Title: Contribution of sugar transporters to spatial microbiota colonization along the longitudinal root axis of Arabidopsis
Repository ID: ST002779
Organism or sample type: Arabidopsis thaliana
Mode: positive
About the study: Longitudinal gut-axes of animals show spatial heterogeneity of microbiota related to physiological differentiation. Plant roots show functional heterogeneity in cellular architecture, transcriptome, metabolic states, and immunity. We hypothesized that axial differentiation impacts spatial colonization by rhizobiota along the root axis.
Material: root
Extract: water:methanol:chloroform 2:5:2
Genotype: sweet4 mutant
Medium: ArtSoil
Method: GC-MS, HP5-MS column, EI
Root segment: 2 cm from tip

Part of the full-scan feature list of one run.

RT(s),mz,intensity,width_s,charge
938,67.0,1.9e4,2,-
938,229.1,1.7e4,2,1
938,72.1,1.7e4,2,-
938,171.1,1.7e4,2,-
938,71.1,1.5e4,2,-
938,61.0,1.5e4,2,1
938,111.1,1.5e4,2,-
938,84.1,1.5e4,2,-
938,257.2,1.4e4,2,1
938,105.0,1.4e4,2,-
938,109.1,1.3e4,2,-
938,271.2,1.2e4,2,1
938,89.0,1.2e4,2,-
938,99.1,1.2e4,2,-
938,361.2,1.4e4,2,1
956,259.1,3.5e4,2,1
956,189.1,1.9e4,3,1
956,100.0,1.3e4,3,-
960,258.1,6.1e4,2,1
960,159.1,2.3e4,2,1
960,243.1,1.7e4,2,1
965,319.2,2.1e4,5,-
965,322.1,1.6e4,5,1
965,205.1,3.4e4,5,-
966,103.0,3.5e4,5,1
966,218.1,3.2e4,5,-
966,117.0,1.4e4,5,1
966,219.1,1.3e4,5,-
966,73.1,1.4e5,5,1
966,217.1,1.2e5,4,-
966,129.0,2.2e4,3,-
966,133.0,1.4e4,5,-
966,361.2,7.6e4,2,1
966,169.0,1.9e4,2,1
966,271.1,1.6e4,2,1
966,243.1,1.6e4,2,1
966,191.1,1.5e4,3,1
966,204.1,4.6e4,2,-
974,129.0,2.0e4,2,-
974,103.0,1.7e4,2,1
974,305.1,1.7e5,2,1
974,217.1,1.7e5,2,1
974,73.1,1.4e5,3,1
974,318.1,8.8e4,2,-
974,191.1,8.5e4,2,1
974,319.1,3.9e4,2,-
974,265.1,3.9e4,2,1
974,204.1,3.5e4,2,-
974,133.0,1.9e4,2,-
974,320.1,1.7e4,2,-
975,432.2,1.8e4,2,-
975,433.2,1.4e4,2,1
975,367.2,1.4e4,2,1
976,355.1,1.3e5,2,1
976,221.1,6.6e4,2,1
976,281.0,6.5e4,2,1
976,207.0,3.4e4,3,1
976,429.1,2.0e4,2,1
976,341.0,2.0e4,2,1
976,415.1,1.3e4,2,1
976,295.1,1.2e4,2,1
976,503.2,1.1e4,2,1
986,319.1,1.3e4,2,1
990,316.1,1.2e4,2,1
1014,117.0,1.1e4,6,-
1018,333.1,1.9e4,2,1
1023,117.0,6.7e5,2,1
1023,73.1,3.8e5,2,1
1023,129.0,2.7e5,2,1
1023,75.0,2.7e5,2,1
1023,145.0,2.6e5,2,1
1023,131.0,9.5e4,2,-
1023,133.0,8.5e4,2,-
1023,69.1,5.7e4,2,-
1023,83.1,4.0e4,2,-
1023,97.1,3.6e4,2,-
1023,116.0,3.4e4,2,-
1023,95.1,3.0e4,2,-
1023,98.1,2.9e4,2,-
1023,143.1,2.4e4,2,-
1023,134.0,2.4e4,2,-
1023,71.1,2.2e4,2,-
1023,67.1,2.1e4,2,-
1023,171.1,1.9e4,2,1
1023,72.1,1.6e4,2,-
1023,84.1,1.6e4,2,-
1023,85.1,1.5e4,2,-
1023,109.1,1.3e4,2,-
1023,89.0,1.3e4,2,-
1023,70.1,1.3e4,2,-
1023,215.1,1.2e4,2,-
1023,341.3,7.9e5,2,1
1023,132.0,3.8e5,2,-
1023,356.3,1.1e5,2,1
1023,201.1,9.0e4,2,1
1023,313.3,4.9e4,2,1
1023,297.3,4.4e4,2,1
1023,185.1,3.3e4,2,1
1023,257.2,3.1e4,2,1
1023,187.1,3.0e4,2,-
1023,81.1,2.8e4,2,-
1023,159.1,2.7e4,2,1
1023,111.1,2.1e4,2,-
1023,243.1,1.7e4,2,-
1023,271.2,1.5e4,2,1
1023,61.0,1.4e4,2,1
1023,105.0,1.3e4,2,-
1023,241.1,1.3e4,2,-
1025,299.1,2.2e4,2,1
1025,227.0,1.9e4,2,1
1025,211.0,1.4e4,2,1
1025,315.1,1.3e4,2,1
1027,414.2,5.6e4,2,1
1027,242.1,1.9e4,2,-
1027,156.1,1.5e4,2,-
1032,333.1,1.8e4,2,1
1037,73.1,8.5e4,2,1
1037,207.0,4.2e4,3,1
1037,295.1,1.8e4,2,1
1037,355.1,9.2e4,2,1
1037,429.1,9.1e4,2,1
1037,221.1,7.1e4,2,1
1037,281.0,5.6e4,2,1
1037,341.0,2.1e4,2,1
1075,387.2,1.5e4,2,1
1075,299.1,1.6e4,2,1
1094,73.1,8.8e4,2,1
1094,221.1,7.5e4,2,1
1094,281.0,7.4e4,2,1
1094,355.1,6.6e4,2,1
1094,429.1,6.4e4,2,1
1094,503.2,3.1e4,2,1
1094,295.1,2.2e4,2,1
1094,341.0,2.1e4,2,1
1147,221.1,8.4e4,2,1
1147,73.1,8.2e4,2,1
1147,267.0,1.2e4,2,1
1148,355.1,1.0e5,2,1
1148,281.0,7.5e4,2,1
1148,429.1,4.6e4,2,1
1148,295.1,2.5e4,2,1
1148,341.0,2.3e4,2,1
1148,503.2,2.2e4,2,1
1148,431.1,1.4e4,2,1
1171,186.0,1.5e4,2,1
1197,361.2,6.4e5,2,1
1197,73.1,2.7e5,2,1
1197,217.1,2.2e5,2,1
1197,221.1,1.0e5,2,1
1197,437.2,9.7e4,2,1
1197,271.1,8.1e4,2,1
1197,169.1,7.7e4,2,1
1197,281.0,7.6e4,2,1
1197,103.1,5.8e4,2,1
1197,129.0,5.3e4,2,1
1197,243.1,4.7e4,2,1
1197,191.1,4.3e4,2,1
1197,319.1,3.7e4,2,-
1197,149.0,2.5e4,2,1
1197,341.0,2.4e4,2,1
1197,205.1,2.2e4,2,-
1197,204.1,2.2e4,2,-
1197,133.0,2.0e4,2,-
1197,189.1,1.9e4,2,1
1197,331.1,1.9e4,2,-
1197,230.1,1.9e4,2,-
1197,131.0,1.8e4,2,-
1197,117.0,1.6e4,2,1
1197,320.2,1.4e4,2,-
1197,257.1,1.4e4,2,1
1197,157.0,1.4e4,2,1
1197,369.1,1.3e4,2,1
1197,267.0,1.3e4,2,1
1197,229.1,1.3e4,2,-
1197,231.1,1.2e4,2,-
1198,355.1,1.1e5,2,1
1198,429.1,7.8e4,2,1
1198,451.3,3.9e4,2,1
1198,295.1,3.0e4,2,1
1198,503.2,1.8e4,2,1
1201,239.2,1.3e4,1,1
1206,239.2,1.9e4,2,1
1234,185.1,3.7e4,2,1
1240,204.1,1.6e4,2,-
1240,361.2,1.3e4,2,1
1244,221.1,8.2e4,2,1
1244,73.1,7.1e4,2,1
1244,341.0,1.9e4,2,1
1244,355.1,7.5e4,2,1
1244,281.0,7.0e4,2,1
1244,429.1,5.8e4,2,1
1244,295.1,2.5e4,2,1
1244,503.2,2.1e4,2,-
1244,267.0,1.3e4,2,1
1244,369.1,1.2e4,2,1
1244,504.2,1.2e4,2,-
1267,267.2,1.9e4,2,1
1271,201.1,1.2e4,3,1
1272,267.2,2.2e4,3,1
1288,73.1,6.4e4,2,1
